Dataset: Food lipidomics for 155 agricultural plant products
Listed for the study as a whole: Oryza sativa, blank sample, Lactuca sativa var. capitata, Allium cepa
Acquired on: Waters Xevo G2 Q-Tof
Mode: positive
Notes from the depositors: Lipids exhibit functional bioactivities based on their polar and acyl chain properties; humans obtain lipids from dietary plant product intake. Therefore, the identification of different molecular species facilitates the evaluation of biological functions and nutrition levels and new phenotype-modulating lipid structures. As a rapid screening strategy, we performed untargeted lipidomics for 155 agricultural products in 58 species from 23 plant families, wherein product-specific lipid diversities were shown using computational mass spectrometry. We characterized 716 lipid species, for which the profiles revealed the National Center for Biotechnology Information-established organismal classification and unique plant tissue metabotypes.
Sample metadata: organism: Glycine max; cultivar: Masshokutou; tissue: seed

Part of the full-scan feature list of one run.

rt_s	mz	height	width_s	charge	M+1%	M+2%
836	179.107	8.9e2	4	-	-	-
836	187.101	7.4e2	3	-	-	-
836	237.144	5.6e2	3	-	-	-
837	139.050	9.0e2	5	-	-	-
837	199.099	7.7e2	3	-	-	-
837	115.077	7.6e2	6	-	-	-
837	195.140	6.7e2	4	-	-	-
837	170.129	1.4e3	16	-	-	-
837	171.150	1.0e3	8	-	-	-
837	139.077	9.5e2	2	-	-	-
837	262.161	8.6e2	2	-	-	-
837	241.143	6.6e2	4	-	-	-
837	185.083	5.9e2	3	-	-	-
838	255.162	1.3e3	4	-	-	-
838	279.157	6.8e2	2	-	-	-
838	129.099	6.5e2	4	-	-	-
838	271.150	5.9e2	2	-	-	-
838	155.108	1.3e3	21	-	-	-
838	279.162	8.7e2	3	-	-	-
838	274.167	8.4e2	4	1	23	-
838	229.146	1.3e3	3	-	-	-
838	245.139	1.0e3	9	-	-	-
838	228.194	9.8e2	2	-	-	-
838	225.147	6.6e2	2	-	-	-
838	285.168	5.7e2	2	-	-	-
838	253.142	7.0e2	3	-	-	-
839	171.147	8.4e2	4	-	-	-
839	187.096	7.8e2	5	-	-	-
839	229.115	6.4e2	1	-	-	-
839	304.174	6.0e2	2	-	-	-
839	251.184	1.1e3	4	-	-	-
839	167.108	1.1e3	5	-	-	-
839	171.102	1.6e3	2	-	-	-
839	188.958	1.5e3	18	-	-	-
839	290.162	6.2e2	2	-	-	-
840	218.141	9.8e2	3	-	-	-
840	239.132	5.7e2	5	-	-	-
840	318.187	5.9e2	3	-	-	-
840	185.119	1.1e3	8	-	-	-
840	237.150	7.1e2	3	-	-	-
840	311.186	6.6e2	1	-	-	-
840	262.168	6.6e2	3	-	-	-
840	269.137	1.0e3	2	-	-	-
840	267.154	8.5e2	2	-	-	-
840	228.131	6.2e2	1	-	-	-
841	272.153	6.3e2	3	-	-	-
841	300.184	7.6e2	1	-	-	-
841	239.165	6.1e2	7	-	-	-
841	223.134	6.0e2	7	-	-	-
841	229.142	1.5e3	3	-	-	-
841	241.146	6.8e2	4	-	-	-
842	155.106	1.1e3	4	-	-	-
842	276.142	7.5e2	4	-	-	-
842	304.175	6.8e2	4	-	-	-
842	257.139	6.6e2	3	-	-	-
842	239.123	8.1e2	4	-	-	-
842	391.278	8.0e2	2	-	-	-
842	274.164	7.2e2	2	-	-	-
842	199.095	7.0e2	3	-	-	-
842	185.080	6.7e2	8	-	-	-
842	115.079	6.5e2	3	-	-	-
842	267.116	5.8e2	3	-	-	-
842	213.149	9.5e2	7	-	-	-
842	215.167	8.6e2	2	-	-	-
842	193.141	7.6e2	2	-	-	-
842	193.125	7.4e2	3	-	-	-
842	245.137	6.1e2	2	-	-	-
843	153.092	8.2e2	3	-	-	-
843	260.148	1.2e3	3	-	-	-
843	271.154	8.9e2	4	-	-	-
843	302.194	6.5e2	3	-	-	-
843	194.120	6.3e2	3	-	-	-
843	269.176	6.1e2	5	-	-	-
843	253.147	1.1e3	8	-	-	-
843	244.156	1.0e3	6	-	-	-
843	269.138	9.8e2	1	-	-	-
843	228.198	1.4e3	10	-	-	-
843	256.159	8.6e2	2	-	-	-
844	201.110	1.2e3	5	-	-	-
844	197.118	1.2e3	3	-	-	-
844	262.165	8.0e2	5	-	-	-
844	243.123	7.9e2	7	-	-	-
844	215.132	7.5e2	2	-	-	-
844	209.114	8.0e2	2	-	-	-
844	195.102	7.7e2	5	-	-	-
844	228.156	6.0e2	2	-	-	-
844	288.176	8.9e2	3	-	-	-
844	197.155	7.5e2	3	-	-	-
844	227.202	7.5e2	5	-	-	-
844	295.190	7.1e2	2	-	-	-
844	129.104	7.2e2	11	-	-	-
845	244.152	9.6e2	3	-	-	-
845	203.088	6.5e2	2	-	-	-
845	137.098	7.8e2	2	-	-	-
845	267.150	6.6e2	3	-	-	-
845	255.160	1.2e3	13	-	-	-
845	181.124	6.2e2	6	-	-	-
846	171.150	9.4e2	7	-	-	-
846	147.929	1.5e3	4	-	-	-
846	179.107	9.2e2	3	-	-	-
846	225.150	6.7e2	9	-	-	-
846	257.139	6.1e2	2	-	-	-
846	213.112	1.1e3	7	-	-	-
846	228.195	9.3e2	3	-	-	-
846	225.115	8.9e2	4	-	-	-
846	271.194	6.2e2	2	-	-	-
846	190.958	1.4e3	14	-	-	-
846	229.139	9.9e2	2	-	-	-
846	269.139	9.8e2	3	-	-	-
846	255.189	6.5e2	2	-	-	-
847	188.958	1.8e3	5	-	-	-
847	129.101	1.1e3	6	-	-	-
847	111.081	7.4e2	10	-	-	-
847	279.158	1.0e3	5	-	-	-
847	165.091	6.3e2	2	-	-	-
847	251.187	6.6e2	2	-	-	-
847	187.099	6.5e2	5	-	-	-
847	391.283	6.4e2	5	-	-	-
847	183.102	2.0e3	15	-	-	-
847	244.152	8.9e2	2	-	-	-
847	217.106	5.9e2	3	-	-	-
847	197.123	5.8e2	3	-	-	-
847	283.152	5.8e2	4	-	-	-
848	182.195	6.2e2	1	-	-	-
848	288.182	9.1e2	5	-	-	-
848	260.151	1.3e3	12	-	-	-
848	239.127	9.6e2	4	-	-	-
848	283.188	5.7e2	2	-	-	-
849	211.097	8.4e2	5	-	-	-
849	304.177	7.1e2	2	-	-	-
849	253.144	1.2e3	6	-	-	-
849	279.159	9.2e2	4	-	-	-
849	228.131	6.2e2	4	-	-	-
849	272.155	5.8e2	2	-	-	-
850	229.146	1.6e3	5	-	-	-
850	185.117	1.0e3	6	-	-	-
850	151.096	5.8e2	4	-	-	-
850	151.100	9.0e2	4	-	-	-
850	213.153	7.4e2	5	-	-	-
850	225.148	6.7e2	4	-	-	-
850	165.090	6.4e2	2	-	-	-
850	227.132	2.3e3	2	-	-	-
850	171.150	1.2e3	3	-	-	-
850	139.076	8.3e2	4	-	-	-
850	179.106	6.4e2	5	-	-	-
850	251.128	6.0e2	3	-	-	-
851	195.139	9.1e2	4	-	-	-
851	391.275	8.2e2	2	-	-	-
851	229.098	7.2e2	2	-	-	-
851	255.193	6.1e2	2	-	-	-
851	262.165	6.9e2	7	-	-	-
851	167.075	5.8e2	3	-	-	-
851	111.080	1.0e3	1	-	-	-
851	241.145	8.2e2	4	-	-	-
852	269.139	1.1e3	3	-	-	-
852	274.165	7.5e2	6	-	-	-
852	244.155	1.1e3	1	-	-	-
852	139.041	6.8e2	4	-	-	-
852	153.092	1.1e3	4	-	-	-
852	103.957	8.2e2	10	-	-	-
852	255.157	1.1e3	2	-	-	-
852	213.115	8.4e2	2	-	-	-
852	255.120	5.8e2	2	-	-	-
853	139.048	1.1e3	2	-	-	-
853	105.956	5.8e2	1	-	-	-
853	269.136	1.0e3	3	-	-	-
853	111.086	8.0e2	2	-	-	-
853	228.196	1.1e3	7	-	-	-
853	201.113	1.1e3	11	-	-	-
853	213.108	9.3e2	2	-	-	-
853	195.102	7.6e2	6	-	-	-
853	187.098	6.5e2	3	-	-	-
853	217.111	6.3e2	1	-	-	-
854	139.053	9.0e2	5	-	-	-
854	139.072	8.6e2	2	-	-	-
854	137.095	8.2e2	5	-	-	-
854	149.024	7.5e2	3	-	-	-
854	253.180	7.4e2	4	-	-	-
854	244.148	6.9e2	4	-	-	-
854	139.114	6.6e2	2	-	-	-
854	109.064	6.0e2	1	-	-	-
854	304.176	1.3e3	1	-	-	-
854	269.139	1.1e3	2	-	-	-
854	237.149	6.8e2	2	-	-	-
855	262.169	8.3e2	3	-	-	-
855	137.098	5.7e2	3	-	-	-
855	279.159	1.0e3	4	-	-	-
855	227.202	6.9e2	3	-	-	-
855	179.102	6.0e2	3	-	-	-
855	183.103	2.0e3	16	-	-	-
855	113.060	7.6e2	3	-	-	-
855	225.147	7.1e2	1	-	-	-
855	167.107	1.3e3	9	-	-	-
855	215.130	7.1e2	6	-	-	-
855	195.138	6.4e2	13	-	-	-
855	139.079	6.0e2	4	-	-	-
856	253.142	1.1e3	7	-	-	-
856	199.129	9.7e2	1	-	-	-
856	139.044	9.7e2	2	-	-	-
856	274.163	9.6e2	4	-	-	-
